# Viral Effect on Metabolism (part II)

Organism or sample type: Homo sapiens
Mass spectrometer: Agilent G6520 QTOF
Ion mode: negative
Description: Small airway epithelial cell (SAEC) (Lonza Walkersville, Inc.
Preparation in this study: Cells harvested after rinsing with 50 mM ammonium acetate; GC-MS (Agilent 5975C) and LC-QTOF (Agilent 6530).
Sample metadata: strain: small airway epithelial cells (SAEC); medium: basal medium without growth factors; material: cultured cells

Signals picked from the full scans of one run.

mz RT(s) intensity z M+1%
361.191 1911 1.7e3 - -
449.284 1911 1.6e3 - -
254.076 1911 1.6e3 - -
210.919 1911 1.4e3 - -
276.049 1911 1.4e3 - -
446.272 1911 1.3e3 - -
307.016 1912 2.0e3 - -
261.126 1912 1.8e3 - -
286.913 1912 1.2e3 - -
366.108 1913 1.5e3 - -
366.153 1913 1.2e3 - -
345.001 1914 1.8e3 - -
434.288 1915 1.9e3 - -
285.260 1916 1.2e3 - -
476.299 1916 1.2e3 - -
292.892 1917 1.5e3 - -
244.987 1917 1.3e3 - -
309.080 1917 1.2e3 - -
316.062 1917 1.2e3 - -
289.117 1918 1.3e3 - -
367.079 1918 1.3e3 - -
391.234 1918 1.2e3 - -
448.264 1919 2.3e3 - -
248.049 1920 1.9e3 - -
208.936 1920 1.5e3 - -
178.046 1921 1.3e3 - -
215.037 1922 1.8e3 - -
315.253 1922 1.3e3 - -
352.091 1924 1.7e3 - -
129.093 1924 1.3e3 - -
592.330 1924 1.3e3 - -
417.259 1924 1.2e3 - -
304.171 1925 1.4e3 - -
414.253 1926 2.4e3 - -
494.969 1927 1.6e3 - -
234.051 1927 1.4e3 - -
318.149 1929 2.2e3 - -
156.950 1929 1.7e3 - -
582.370 1930 1.4e3 - -
132.939 1930 1.3e3 - -
